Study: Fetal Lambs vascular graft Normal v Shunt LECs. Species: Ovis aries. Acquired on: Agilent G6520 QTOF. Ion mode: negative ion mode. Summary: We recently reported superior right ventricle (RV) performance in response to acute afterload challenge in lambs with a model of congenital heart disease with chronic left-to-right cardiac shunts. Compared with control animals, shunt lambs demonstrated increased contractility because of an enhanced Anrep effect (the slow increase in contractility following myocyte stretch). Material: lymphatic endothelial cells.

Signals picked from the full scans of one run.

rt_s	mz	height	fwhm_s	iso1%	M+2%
467	241.217	1.2e3	52	-	-
467	255.029	9.1e2	14	-	-
467	269.248	8.6e2	16	-	-
467	434.877	8.6e2	24	-	-
467	183.005	8.2e2	20	-	-
468	285.101	1.3e3	20	-	-
468	280.978	1.2e3	6	-	-
468	288.970	7.8e2	22	-	-
469	121.031	1.4e3	19	-	-
469	264.156	1.2e3	6	-	-
469	299.200	8.7e2	20	-	-
469	180.860	8.6e2	17	-	-
469	470.898	8.5e2	10	-	-
470	253.024	8.8e2	16	-	-
470	230.981	8.1e2	7	-	-
470	532.936	8.0e2	14	-	-
471	386.822	8.0e2	10	-	-
472	194.935	1.6e3	26	-	-
472	408.859	1.4e3	32	-	-
473	252.901	1.5e3	12	-	-
473	339.202	9.6e2	35	-	-
473	173.957	9.4e2	11	-	-
473	176.983	9.3e2	13	-	-
473	365.021	7.7e2	10	-	-
474	445.190	1.0e3	7	-	-
474	168.836	8.9e2	111	-	-
474	286.975	8.7e2	36	-	-
474	498.883	8.3e2	7	-	-
475	319.231	1.4e3	11	-	-
475	138.020	9.7e2	60	-	-
475	220.928	7.9e2	22	-	-
476	202.032	1.0e3	5	-	-
477	164.999	1.1e3	16	-	-
477	424.846	9.4e2	8	-	-
477	209.006	8.9e2	11	-	-
478	410.850	1.5e3	16	-	-
478	291.202	1.4e3	10	23	-
478	361.008	1.2e3	10	-	-
478	186.965	1.1e3	28	-	-
478	969.005	1.1e3	39	-	-
478	232.924	1.0e3	18	-	-
479	436.860	1.0e3	11	-	-
480	202.986	1.6e3	9	-	-
480	177.041	1.2e3	30	-	-
480	297.244	8.7e2	18	-	-
480	342.957	7.9e2	16	-	-
481	323.011	1.1e3	9	-	-
481	249.148	9.1e2	7	-	-
481	271.086	8.1e2	28	-	-
482	252.903	1.5e3	70	-	-
482	247.057	1.4e3	22	-	-
482	280.236	1.3e3	50	-	-
482	216.925	1.2e3	41	-	-
482	241.971	8.5e2	36	-	-
482	336.972	7.9e2	9	-	-
483	424.842	1.1e3	16	-	-
483	184.961	1.1e3	67	-	-
483	422.846	1.0e3	7	-	-
483	188.998	8.9e2	14	-	-
483	180.862	7.9e2	17	-	-
484	285.098	1.1e3	11	-	-
485	138.941	1.1e3	68	-	-
486	295.232	9.4e2	14	-	-
486	250.144	8.3e2	13	-	-
487	232.926	1.0e3	10	-	-
487	230.983	8.6e2	7	-	-
488	280.987	1.3e3	21	-	-
488	164.998	1.2e3	15	-	-
488	218.925	9.6e2	12	-	-
488	420.848	9.4e2	14	-	-
488	396.838	9.3e2	9	-	-
488	207.137	8.9e2	10	-	-
488	484.931	8.8e2	7	-	-
489	187.006	1.4e3	9	-	-
489	855.980	9.8e2	42	-	-
489	339.197	9.7e2	15	-	-
490	171.102	1.0e3	31	-	-
491	249.976	1.3e3	16	-	-
492	187.010	1.5e3	18	-	-
492	276.944	1.1e3	12	-	-
492	494.964	8.7e2	18	-	-
494	247.062	1.2e3	9	-	-
494	196.877	9.6e2	41	-	-
494	255.024	8.7e2	10	-	-
495	256.898	1.2e3	55	-	-
495	1042.031	9.9e2	34	-	-
495	263.995	7.9e2	17	-	-
496	414.814	1.2e3	13	-	-
496	285.103	1.1e3	23	-	-
496	180.864	8.0e2	4	-	-
496	365.017	7.7e2	16	-	-
497	269.249	9.2e2	10	-	-
497	472.866	7.9e2	10	-	-
497	394.967	7.9e2	9	-	-
497	250.013	7.8e2	8	-	-
498	194.985	9.2e2	11	-	-
498	342.961	8.5e2	16	-	-
499	194.937	1.6e3	62	-	-
499	994.026	8.5e2	17	-	-
500	330.981	8.2e2	16	-	-
501	424.836	1.2e3	18	-	-
501	232.922	1.0e3	14	-	-
501	185.154	8.3e2	23	-	-
501	180.860	8.3e2	15	-	-
502	429.240	9.5e2	47	-	-
503	304.988	1.3e3	48	-	-
503	134.875	9.3e2	29	-	-
503	255.029	7.8e2	8	-	-
504	323.010	1.1e3	14	-	-
504	436.860	8.9e2	16	-	-
504	426.833	8.1e2	28	-	-
505	412.829	9.8e2	10	-	-
505	416.811	8.6e2	71	-	-
505	297.245	8.3e2	24	-	-
506	325.185	1.6e3	91	-	-
506	247.055	1.2e3	19	-	-
506	265.146	1.0e3	10	-	-
507	173.118	9.2e2	16	-	-
507	440.852	7.9e2	12	-	-
508	422.851	9.7e2	8	-	-
508	194.983	8.9e2	9	-	-
509	278.947	8.2e2	13	-	-
510	408.857	1.3e3	54	-	-
510	908.054	1.1e3	95	-	-
510	249.151	9.2e2	13	-	-
510	365.023	7.9e2	6	-	-
511	214.145	1.2e3	10	-	-
512	249.978	1.0e3	10	-	-
512	402.969	8.3e2	7	-	-
512	434.867	8.3e2	13	-	-
512	396.215	8.1e2	11	-	-
513	180.862	7.8e2	23	-	-
514	187.008	1.4e3	90	-	-
514	436.857	1.1e3	8	-	-
514	420.859	8.6e2	30	-	-
515	984.994	1.1e3	16	-	-
515	285.098	1.0e3	5	-	-
515	222.025	8.9e2	18	-	-
515	156.950	8.5e2	9	-	-
516	192.884	1.2e3	32	-	-
516	177.039	1.1e3	31	-	-
516	134.981	8.0e2	7	-	-
517	196.982	9.0e2	15	-	-
518	208.069	1.0e3	23	-	-
518	178.862	8.0e2	24	-	-
518	498.879	7.8e2	35	-	-
519	994.032	9.0e2	49	42	-
519	285.103	8.0e2	8	-	-
521	164.998	1.2e3	8	-	-
521	420.853	9.1e2	7	-	-
523	319.231	9.2e2	12	-	-
523	186.967	7.8e2	32	-	-
524	196.879	1.0e3	6	-	-
524	285.100	8.1e2	9	-	-
525	249.978	1.3e3	8	-	-
525	422.842	1.2e3	48	-	-
525	394.844	9.6e2	64	-	-
525	297.244	8.3e2	11	-	-
526	262.933	9.0e2	51	-	-
527	305.221	1.1e3	10	-	-
527	426.836	9.8e2	72	-	-
527	780.029	8.8e2	23	-	-
527	984.999	8.7e2	15	-	-
528	165.001	9.8e2	13	-	-
528	186.965	9.7e2	16	-	-
528	269.248	8.4e2	33	-	-
529	182.964	1.3e3	44	-	-
529	194.884	1.2e3	15	-	-
530	196.876	1.0e3	28	-	-
530	189.000	8.8e2	5	-	-
530	176.929	7.7e2	23	-	-
531	230.986	1.1e3	27	-	-
531	185.152	9.3e2	28	-	-
532	208.068	9.0e2	14	-	-
533	232.924	1.1e3	9	-	-
533	436.858	9.9e2	12	-	-
533	1176.234	9.0e2	169	-	-
534	136.937	1.5e3	17	-	-
534	247.057	1.2e3	35	-	-
535	323.010	1.3e3	35	-	-
536	249.976	1.2e3	26	-	-
536	255.022	8.6e2	12	-	-
537	319.231	9.8e2	63	-	-
538	256.897	1.1e3	14	-	-
538	138.020	9.0e2	54	-	-
538	470.883	7.7e2	20	-	-
539	277.206	9.7e2	13	-	-
540	170.831	1.4e3	7	-	-
540	285.097	9.3e2	18	-	-
540	1008.030	8.0e2	19	-	-
540	171.101	7.8e2	10	-	-
541	406.862	9.0e2	60	-	-
541	426.832	8.4e2	11	-	-
542	156.951	8.4e2	16	-	-
543	855.980	8.5e2	57	-	-
543	984.986	8.0e2	6	-	-
543	202.030	7.8e2	11	-	-
545	177.039	9.0e2	8	-	-
545	173.960	7.7e2	9	-	-
546	396.835	9.7e2	11	-	-
546	323.006	9.5e2	9	-	-
546	780.028	9.4e2	18	-	-
546	208.069	8.0e2	8	-	-
547	295.228	1.2e3	27	-	-
547	436.862	1.0e3	14	-	-
547	194.986	8.6e2	19	-	-
548	236.006	8.9e2	16	-	-
548	396.219	8.9e2	20	-	-
549	410.846	1.3e3	63	-	-
549	164.998	1.1e3	50	-	-
549	168.835	9.4e2	52	-	-
550	252.901	1.3e3	9	-	-
550	305.216	1.2e3	11	-	-
550	396.841	1.0e3	29	-	-
550	984.994	9.5e2	67	-	-
550	286.910	8.5e2	13	-	-
550	365.024	8.1e2	25	-	-
551	192.884	1.1e3	14	-	-
551	262.933	9.4e2	17	-	-
552	412.824	1.3e3	6	-	-
552	194.987	8.5e2	10	-	-
553	280.236	1.2e3	24	-	-
553	285.095	8.0e2	9	-	-
553	400.798	7.9e2	12	-	-
554	807.990	1.2e3	133	-	-
554	161.003	9.1e2	57	-	-
554	180.860	8.8e2	33	-	-
554	766.011	8.6e2	39	-	-
555	170.833	1.3e3	21	-	-
555	172.830	1.2e3	432	-	-
555	176.993	1.1e3	6	-	-
555	208.935	9.2e2	14	-	-
555	293.185	9.1e2	20	-	-
556	311.171	1.2e3	17	-	-
556	416.810	1.0e3	18	-	-
556	410.848	1.0e3	13	-	-
556	304.993	8.0e2	9	-	-
558	170.831	1.3e3	16	-	-
559	881.024	1.4e3	262	-	-
560	410.835	1.3e3	8	-	-
561	252.904	1.4e3	54	-	-
561	194.880	1.1e3	10	-	-
562	249.978	1.1e3	8	-	-
562	398.817	8.2e2	8	-	-
562	277.209	7.8e2	16	-	-
563	203.017	1.3e3	11	-	-
563	182.964	1.3e3	25	-	-
563	194.936	1.2e3	20	-	-
564	174.956	9.0e2	13	-	-
565	116.072	1.3e3	60	-	-
565	323.009	1.1e3	20	-	-
565	249.153	9.5e2	38	-	-
567	414.815	1.2e3	47	-	-
567	412.826	9.9e2	18	-	-
567	396.217	8.2e2	43	-	-
568	305.215	1.3e3	12	-	-
568	241.216	1.1e3	68	-	-
568	958.973	1.1e3	33	-	-
568	151.053	1.0e3	28	-	-
568	192.886	8.5e2	17	-	-
570	176.990	1.3e3	30	-	-
570	156.954	8.8e2	29	-	-
571	297.241	8.2e2	25	-	-
572	249.974	1.1e3	21	-	-
572	420.845	9.1e2	8	-	-
573	170.834	1.1e3	7	-	-
573	208.070	8.4e2	32	-	-
574	177.039	9.1e2	23	-	-
575	121.031	1.3e3	65	-	-
576	230.984	1.0e3	30	-	-
576	304.986	1.0e3	15	-	-
576	186.963	8.0e2	17	-	-
577	311.171	1.2e3	19	-	-
577	61.989	8.2e2	77	-	-
577	406.855	8.0e2	9	-	-
579	178.864	1.1e3	61	-	-
579	402.793	1.0e3	40	-	-
580	398.818	9.1e2	12	-	-
580	280.989	8.5e2	6	-	-
581	302.991	1.0e3	34	-	-
581	305.219	9.7e2	36	-	-
581	396.839	9.5e2	29	-	-
581	184.961	9.4e2	35	-	-
581	304.990	8.5e2	8	-	-
583	199.169	1.4e3	69	-	-
583	780.028	1.1e3	35	-	-
584	969.004	1.1e3	109	-	-
584	325.187	1.1e3	20	-	-
584	235.181	9.5e2	53	-	-
584	180.859	8.9e2	4	-	-
584	134.982	8.9e2	8	-	-
584	138.941	8.7e2	30	-	-
584	149.003	7.8e2	6	-	-
586	285.100	1.0e3	35	-	-
587	194.935	1.2e3	7	-	-
588	247.055	9.7e2	25	-	-
588	264.926	9.1e2	15	-	-
589	882.998	9.9e2	19	-	-
589	394.847	9.6e2	40	-	-
591	256.899	1.3e3	56	-	-
591	186.965	7.7e2	14	-	-
592	177.036	9.2e2	8	-	-
592	182.859	8.5e2	96	-	-
593	252.902	1.4e3	53	-	-
593	867.005	1.2e3	250	-	-
594	182.964	1.2e3	62	-	-
594	201.115	1.0e3	10	-	-
594	867.013	9.1e2	20	-	-
594	180.990	8.3e2	7	-	-
595	311.169	1.1e3	45	-	-
596	135.971	1.4e3	76	-	-
596	116.072	1.4e3	84	-	-
596	162.977	9.6e2	25	-	-
596	194.986	8.5e2	34	-	-
597	707.001	1.3e3	12	-	-
597	412.819	1.3e3	33	-	-
597	422.844	1.2e3	86	-	-
597	264.929	9.4e2	33	-	-
598	410.830	1.3e3	36	-	-
598	280.990	9.4e2	20	-	-
598	277.209	9.2e2	16	-	-
598	207.136	7.9e2	8	-	-
599	138.944	1.2e3	9	-	-
599	398.809	1.1e3	13	-	-
600	173.957	8.6e2	20	-	-
600	192.885	8.0e2	25	-	-
601	194.937	1.2e3	19	-	-
601	400.798	1.2e3	60	-	-
601	256.897	1.1e3	9	-	-
602	255.025	9.2e2	8	-	-
603	606.002	1.2e3	13	-	-
603	780.027	1.1e3	125	-	-
603	325.183	1.1e3	16	-	-
603	319.231	8.3e2	9	-	-
603	194.989	8.2e2	13	-	-
604	230.985	9.6e2	59	-	-
605	323.014	9.0e2	10	-	-
605	420.848	8.7e2	43	-	-
606	691.968	9.4e2	10	-	-
607	204.911	1.1e3	30	-	-
607	208.069	9.0e2	7	-	-
609	121.030	1.5e3	41	-	-
609	412.827	9.9e2	10	-	-
609	354.851	8.2e2	14	-	-
609	156.951	7.9e2	9	-	-
610	396.836	1.1e3	22	-	-
610	969.015	9.4e2	10	-	-
610	138.018	8.2e2	20	-	-
611	180.991	1.2e3	13	-	-
611	208.072	8.8e2	6	-	-
612	130.992	1.2e3	62	-	-
612	249.974	1.1e3	13	-	-
612	174.956	8.4e2	10	-	-
613	280.236	8.9e2	59	-	-
613	280.983	8.4e2	7	-	-
614	173.958	7.8e2	23	-	-
616	908.051	1.1e3	141	-	-
616	168.834	9.7e2	22	-	-
617	128.035	7.7e2	13	-	-
618	984.986	7.9e2	24	-	-
619	202.986	1.4e3	5	-	-
619	201.114	7.9e2	19	-	-
619	194.987	7.9e2	28	-	-
620	280.989	9.1e2	17	-	-
620	162.979	8.8e2	11	-	-
621	256.898	1.3e3	42	-	-
622	233.045	1.4e3	85	-	-
623	422.837	1.1e3	20	-	-
623	424.838	1.1e3	59	-	-
623	262.930	1.1e3	72	-	-
623	882.999	9.8e2	8	-	-
623	156.951	8.5e2	18	-	-
623	187.004	8.0e2	20	-	-
624	232.924	1.3e3	40	-	-
624	302.982	8.1e2	5	-	-
625	410.833	1.4e3	5	-	-
625	264.929	8.2e2	10	-	-
626	204.914	9.5e2	20	-	-
627	176.045	1.4e3	67	-	-
628	241.217	9.0e2	66	-	-
629	414.814	1.1e3	33	-	-
629	484.862	9.1e2	45	-	-
629	174.954	8.7e2	8	-	-
629	249.974	8.3e2	16	-	-
630	180.990	8.2e2	12	-	-
631	285.098	8.6e2	15	-	-
632	396.214	7.7e2	20	42	-
633	978.971	8.6e2	6	-	-
634	180.861	1.2e3	34	-	-
634	162.979	9.4e2	19	-	-
635	605.996	1.5e3	73	-	-
636	202.989	1.6e3	41	-	-
637	410.826	1.2e3	5	-	-
639	232.922	1.2e3	5	-	-
640	474.826	8.1e2	13	-	-
640	420.843	8.1e2	18	-	-
641	262.928	1.1e3	23	-	-
641	408.840	9.0e2	15	-	-
642	422.837	9.7e2	5	-	-
643	185.155	8.2e2	16	-	-
